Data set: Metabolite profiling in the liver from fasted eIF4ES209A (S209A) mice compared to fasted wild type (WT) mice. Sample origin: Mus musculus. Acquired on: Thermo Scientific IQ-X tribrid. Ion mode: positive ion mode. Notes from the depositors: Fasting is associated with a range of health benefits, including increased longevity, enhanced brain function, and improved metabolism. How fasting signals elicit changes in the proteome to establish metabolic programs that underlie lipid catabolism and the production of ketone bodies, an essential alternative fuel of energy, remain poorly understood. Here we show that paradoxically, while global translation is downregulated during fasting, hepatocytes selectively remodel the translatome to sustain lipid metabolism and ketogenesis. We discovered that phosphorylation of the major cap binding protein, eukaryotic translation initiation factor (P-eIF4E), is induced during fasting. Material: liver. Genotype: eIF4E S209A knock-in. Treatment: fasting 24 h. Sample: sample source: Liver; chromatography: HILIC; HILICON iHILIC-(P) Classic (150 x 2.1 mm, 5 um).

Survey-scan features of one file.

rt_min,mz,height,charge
8.38,649.079,3.8e5,1
8.38,213.016,1.5e5,-
8.38,151.087,4.0e4,-
8.38,482.199,3.9e4,-
8.38,431.130,3.8e4,-
8.38,165.066,3.7e4,-
8.38,450.128,3.0e4,-
8.38,185.103,2.7e4,-
8.38,342.070,2.5e4,-
8.41,134.081,2.8e5,-
8.41,560.079,1.7e5,1
8.41,191.066,1.7e5,-
8.41,332.157,1.6e5,1
8.41,813.150,9.4e4,-
8.41,260.053,8.8e4,-
8.41,544.322,4.0e4,-
8.41,167.093,3.5e4,-
8.41,116.053,2.7e4,-
8.41,119.053,2.7e4,-
8.43,112.051,2.5e5,-
8.43,378.072,9.5e4,-
8.43,360.129,5.5e4,-
8.43,360.061,5.5e4,-
8.43,339.070,5.2e4,-
8.43,245.061,4.8e4,-
8.43,187.071,3.1e4,-
8.43,276.167,2.9e4,-
8.43,511.097,2.8e4,-
8.43,89.115,2.7e4,-
8.43,270.148,2.6e4,-
8.43,118.123,2.6e4,-
8.43,170.118,2.5e4,-
8.46,411.104,1.4e5,-
8.46,428.177,6.8e4,-
8.46,241.049,6.1e4,-
8.46,420.164,5.1e4,-
8.46,320.218,3.6e4,-
8.46,350.156,3.5e4,-
8.46,932.126,3.3e4,-
8.49,262.103,2.6e5,1
8.49,284.053,1.6e5,-
8.49,323.109,9.2e4,-
8.49,192.033,6.4e4,-
8.49,282.119,4.5e4,-
8.51,172.072,3.5e5,-
8.51,168.066,3.1e5,1
8.51,144.066,3.1e5,-
8.51,405.010,1.8e5,-
8.51,324.129,1.7e5,1
8.51,126.055,1.1e5,-
8.51,182.058,1.1e5,-
8.51,630.070,9.8e4,-
8.51,422.037,8.3e4,-
8.51,625.116,4.1e4,-
8.51,296.098,3.6e4,-
8.51,306.119,3.6e4,-
8.51,106.086,3.6e4,-
8.51,127.039,3.0e4,-
8.51,223.093,2.9e4,-
8.51,915.172,2.9e4,-
8.51,278.087,2.6e4,-
8.54,238.074,1.2e5,-
8.54,96.044,9.2e4,-
8.54,342.140,4.7e4,-
8.54,629.137,2.4e4,-
8.54,773.732,2.4e4,-
8.56,180.087,1.1e5,-
8.56,291.119,5.9e4,-
8.56,187.108,4.5e4,-
8.56,280.103,4.0e4,-
8.56,320.134,3.4e4,-
8.56,196.081,3.1e4,-
8.56,262.092,3.0e4,-
8.56,272.089,2.8e4,-
8.56,205.104,2.6e4,-
8.59,277.140,3.7e5,1
8.59,298.097,2.5e5,1
8.59,114.066,2.1e5,-
8.59,384.133,1.4e5,-
8.59,220.064,1.2e5,-
8.59,394.128,8.4e4,-
8.59,132.138,7.5e4,-
8.59,235.093,6.7e4,-
8.59,250.094,6.3e4,-
8.59,238.093,5.5e4,-
8.59,330.203,5.1e4,-
8.59,214.107,4.0e4,-
8.59,333.169,3.5e4,-
8.59,423.184,3.4e4,-
8.59,239.032,3.1e4,-
8.59,527.076,2.9e4,-
8.59,243.145,2.5e4,-
8.62,326.127,2.7e5,-
8.62,322.067,9.9e4,-
8.62,324.059,8.1e4,-
8.62,289.151,6.9e4,-
8.62,292.114,6.0e4,-
8.62,615.155,3.5e4,-
8.64,258.059,5.3e4,-
8.64,312.134,3.7e4,-
